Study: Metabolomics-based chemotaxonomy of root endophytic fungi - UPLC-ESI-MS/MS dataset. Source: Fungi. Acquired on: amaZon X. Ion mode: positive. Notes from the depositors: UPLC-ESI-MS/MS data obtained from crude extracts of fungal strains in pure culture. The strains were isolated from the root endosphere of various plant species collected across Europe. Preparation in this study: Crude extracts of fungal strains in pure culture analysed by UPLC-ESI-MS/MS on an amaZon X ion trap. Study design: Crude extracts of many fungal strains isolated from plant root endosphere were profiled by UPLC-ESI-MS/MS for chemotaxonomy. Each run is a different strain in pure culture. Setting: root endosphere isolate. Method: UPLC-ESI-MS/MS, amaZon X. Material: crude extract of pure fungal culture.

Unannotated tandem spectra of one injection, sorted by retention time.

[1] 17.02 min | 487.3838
m/z;Rel. Int.
264.0474;22
265.0774;30
305.1255;100
367.2285;47
411.1451;27
426.4122;26
427.3285;37
429.3934;49
430.3451;33
439.3101;24
441.2844;46
443.3011;23
444.3171;20
445.2491;39
467.3687;36
469.2264;32
471.3349;40
485.2432;84

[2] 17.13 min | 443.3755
m/z;Rel. Int.
261.0902;67
295.1376;25
311.2761;36
315.1868;27
344.1912;43
367.3834;33
379.1619;31
383.2252;23
384.2497;31
385.2397;78
389.1966;23
397.2663;30
399.1938;100
424.9102;27
425.4290;31
426.2002;25
427.2121;40
441.2733;46

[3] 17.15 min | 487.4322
m/z;Rel. Int.
213.9466;29
264.0678;45
303.0892;29
305.1196;100
306.1115;30
315.0623;50
346.0843;24
413.3186;35
429.1389;71
429.3517;43
433.0855;24
441.1915;36
468.4506;30
469.2792;51
470.3504;24
471.0232;26
471.2609;23
485.2957;85

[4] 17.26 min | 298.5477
m/z;Rel. Int.
198.9905;100
213.1737;18
227.8916;19
233.0219;86
253.0564;10
270.2406;38

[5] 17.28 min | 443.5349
m/z;Rel. Int.
177.2094;31
203.0797;23
261.0899;57
311.2718;44
315.1616;21
329.1781;19
356.9372;25
371.1891;29
374.8631;25
383.1917;23
385.2624;100
397.1705;45
399.1990;81
424.3461;34
425.3435;24
426.3712;26
427.3448;44
441.4206;54

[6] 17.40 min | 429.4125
m/z;Rel. Int.
147.0949;9
213.0562;5
261.0873;8
301.0729;8
309.2538;43
310.2558;9
311.2946;100
312.2948;6
315.0345;9
324.2540;10
367.2095;7
371.2441;21
387.2086;5
409.1441;5
409.3483;5
410.3593;5
413.1501;5
427.3236;17

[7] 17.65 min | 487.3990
m/z;Rel. Int.
203.1399;28
264.0880;86
303.1678;33
305.1106;100
312.3462;35
404.1719;34
427.2755;31
429.2193;75
438.4254;28
440.7722;29
441.2153;63
442.2974;39
445.2230;34
464.6640;33
467.3842;56
469.2646;69
471.3144;58
485.3997;75

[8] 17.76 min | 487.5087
m/z;Rel. Int.
264.1214;100
305.1243;75
313.1218;55
339.1861;60
367.2110;50
427.3922;44
430.3927;49
441.0587;45
441.3618;45
444.7590;54
465.4114;42
469.3143;60
470.5569;43
471.1764;50
473.1323;48
475.1621;57
477.1053;63
478.1725;45

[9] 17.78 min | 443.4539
m/z;Rel. Int.
185.0514;32
261.0779;100
267.0846;36
283.1979;46
284.1783;35
286.3360;32
306.7888;73
309.1831;61
339.0392;53
385.3041;54
397.8006;59
398.9972;81
420.7620;32
421.1384;33
424.3505;40
425.2068;48
427.4286;35
435.2342;35

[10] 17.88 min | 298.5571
m/z;Rel. Int.
112.9910;17
114.0827;14
139.9745;46
143.1160;22
148.0529;19
165.1350;28
218.2406;40
232.8969;17
255.0213;26
256.0573;100
275.7404;60
276.2097;43
276.8798;39
278.9793;29
281.1275;77
284.9597;28
285.8340;27
296.0536;33

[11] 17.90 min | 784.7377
m/z;Rel. Int.
504.3177;22
597.2690;15
597.4921;14
599.3108;27
601.4072;15
672.0075;20
705.2098;15
721.5096;20
722.4542;19
757.3042;14
758.5290;15
758.9584;19
760.3425;12
765.0012;13
778.5615;100
779.4636;61
779.6628;42
780.5474;15

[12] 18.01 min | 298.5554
m/z;Rel. Int.
140.9907;35
170.9326;38
190.9583;30
199.9589;31
205.0543;100
208.8976;41
214.1780;68
235.8034;42
238.0844;64
251.0821;28
254.2126;47
270.2167;73
277.7407;75
279.2010;82
280.0811;33
284.0222;31
288.8023;32
296.2722;58

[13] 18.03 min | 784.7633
m/z;Rel. Int.
502.3407;18
589.3065;10
597.4218;9
721.3897;15
722.4806;20
723.3887;11
726.6490;9
729.0073;10
735.2372;11
749.3668;9
764.3854;9
774.4545;9
778.5594;100
779.6150;80
780.4662;10
780.6334;10
781.5546;9
781.8801;18

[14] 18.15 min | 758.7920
m/z;Rel. Int.
576.4265;16
576.6085;5
577.0768;4
577.4780;16
578.4316;3
591.3056;3
615.3431;3
664.2724;2
665.3343;6
666.2856;4
710.5718;4
711.3447;5
737.6921;3
737.9525;3
738.5099;100
739.4864;40
739.7292;6
740.5932;15

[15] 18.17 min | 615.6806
m/z;Rel. Int.
227.1997;8
337.2592;19
377.2546;15
415.1170;17
435.2923;12
449.3389;9
489.3028;10
491.3080;15
505.3786;11
523.4135;18
531.3379;27
541.3759;20
559.5526;12
571.3896;9
576.2537;10
593.3464;14
597.4078;100
598.4028;51

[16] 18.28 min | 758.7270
m/z;Rel. Int.
266.9111;4
355.0306;4
414.9034;7
496.2844;5
563.4493;5
576.4302;21
576.5873;8
577.5931;10
595.0543;4
643.8660;4
710.3371;5
718.7717;4
735.9531;6
738.5203;100
739.0483;5
739.5229;47
740.2927;6
740.9908;4

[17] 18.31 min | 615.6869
m/z;Rel. Int.
335.0352;10
415.0595;13
435.3564;18
453.3894;11
505.5051;11
523.4963;29
525.3936;11
527.3206;12
535.0637;12
541.2623;10
545.5029;10
567.5549;12
570.7708;10
596.0891;12
597.4300;100
598.2579;39
598.4830;20
604.8662;12

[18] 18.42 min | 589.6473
m/z;Rel. Int.
368.8129;44
443.7737;66
481.8345;38
499.4493;39
508.2913;46
509.2469;100
514.4297;41
532.4012;42
539.3108;51
542.8025;88
543.7647;85
544.7157;54
559.9943;65
560.8331;39
567.6155;42
569.9429;67
570.6091;46
579.0378;41

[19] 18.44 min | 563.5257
m/z;Rel. Int.
334.0312;62
338.1318;63
462.7594;52
474.9287;59
484.1325;91
485.2982;50
503.2279;55
515.8621;100
516.6941;58
517.7997;60
531.2781;77
538.4675;55
538.9672;83
541.7482;57
545.8358;54
546.2095;61
560.8232;50
561.7686;81

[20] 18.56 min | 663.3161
m/z;Rel. Int.
356.2407;4
495.2159;14
495.3654;4
496.2096;8
499.3610;4
543.3142;100
544.3661;21
551.2475;32
552.2484;18
583.0940;4
607.2886;52
608.2778;15
615.7717;3
616.5482;5
617.6113;4
621.7708;4
647.0474;7
649.3118;4

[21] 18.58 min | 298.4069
m/z;Rel. Int.
161.1157;39
176.9656;38
199.8853;76
211.0534;36
212.1601;42
219.7713;65
221.1782;44
227.0219;41
236.8968;54
241.1743;45
251.8966;46
266.8347;61
269.9887;40
273.7039;100
279.3322;77
280.0064;94
282.9043;60
291.7409;43

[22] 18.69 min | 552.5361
m/z;Rel. Int.
359.9099;24
361.9159;100
453.1184;14
463.3471;14
488.1169;13
491.2081;15
492.0309;17
492.6541;23
492.8800;13
493.4894;18
493.7464;18
494.1076;17
494.4526;26
495.7462;13
498.4984;17
505.6858;12
523.2433;13
533.1906;18

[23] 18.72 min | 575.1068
m/z;Rel. Int.
455.3271;100
456.2415;20
495.2292;20
511.0507;11
513.1141;9
513.6771;34
514.6899;17
516.0735;9
527.6830;67
528.6099;14
528.8157;11
529.9048;13
532.6787;13
534.8237;16
536.9379;9
538.7059;9
545.1148;9
547.0098;9

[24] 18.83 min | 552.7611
m/z;Rel. Int.
361.8683;100
362.8018;11
490.1143;13
491.0534;21
491.7718;22
492.2178;19
492.4529;11
493.6765;12
494.4131;11
495.4326;11
507.2099;14
507.8605;12
521.7725;12
522.2663;16
523.1255;24
523.5127;22
523.8135;10
542.8030;11

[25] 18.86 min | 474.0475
m/z;Rel. Int.
237.1422;15
303.1441;40
310.1738;15
341.1326;14
359.1933;100
360.2158;27
409.9196;14
411.1197;17
415.0689;19
426.9576;17
430.3452;33
444.0402;14
447.2668;31
448.8276;15
456.1458;65
457.0553;21
465.7462;17
472.2724;20

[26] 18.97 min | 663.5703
m/z;Rel. Int.
481.1073;7
495.2607;39
496.1732;8
543.3202;14
549.2195;9
551.2720;100
552.2921;40
564.6787;7
607.3204;73
608.2809;28
615.9185;7
616.7787;7
617.4819;12
617.8842;11
618.4401;7
639.6931;8
641.1094;7
647.7704;9

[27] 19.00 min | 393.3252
m/z;Rel. Int.
150.0388;9
166.9496;10
170.0832;17
198.0744;47
249.0597;17
268.1242;100
269.1139;49
313.7230;11
321.2095;9
331.9244;10
333.1071;10
334.1699;19
335.1569;27
364.9977;19
375.2616;20
376.0209;10
376.3694;20
377.1979;10

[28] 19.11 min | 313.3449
m/z;Rel. Int.
111.1387;23
125.0858;24
128.1468;14
137.0567;28
151.1092;75
181.0842;29
226.9903;15
229.1469;26
237.1112;50
257.1967;100
271.0219;23
284.1781;29
285.0863;28
288.8896;18
289.7398;14
293.0886;19
293.9980;36
295.0222;14

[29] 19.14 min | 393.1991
m/z;Rel. Int.
149.0014;47
165.9591;19
170.0762;71
172.9907;25
198.0568;30
199.1155;23
265.0612;29
267.0810;20
268.0620;92
269.1580;100
278.9916;17
303.1041;20
309.2123;21
323.2305;16
333.3391;19
335.1527;35
347.7538;23
370.9017;22

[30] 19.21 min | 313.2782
m/z;Rel. Int.
107.1062;45
109.0842;76
113.1159;43
116.9593;58
123.0852;67
131.0213;50
135.0531;86
187.0845;78
239.1077;100
256.1660;43
258.3033;40
265.0842;48
266.1465;42
268.0532;85
270.9832;60
282.3371;48
295.1210;53
297.9593;76

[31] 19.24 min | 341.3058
m/z;Rel. Int.
109.0803;84
117.0249;98
125.1459;44
173.1801;59
224.0404;100
238.9275;46
265.2271;89
267.1781;45
267.7426;45
282.1006;59
285.1295;65
285.3141;54
295.1209;39
299.8721;42
313.9200;93
318.9263;65
322.1628;40
323.0532;63

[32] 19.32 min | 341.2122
m/z;Rel. Int.
109.0838;16
163.1324;23
166.1772;29
177.0014;33
209.1155;16
212.8970;35
213.1270;17
240.0163;23
265.2261;100
266.2601;21
277.0536;18
278.0842;45
282.0087;34
285.2664;30
294.9926;18
314.9744;27
318.7037;28
322.1310;32

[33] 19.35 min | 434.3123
m/z;Rel. Int.
122.9994;20
170.0952;100
172.9905;25
177.0801;41
179.9556;33
215.9975;25
219.0541;46
221.1156;24
230.1466;23
238.1472;27
288.7410;18
292.1467;18
307.2409;30
311.2762;18
350.1020;21
359.0531;22
375.1458;29
393.1172;22
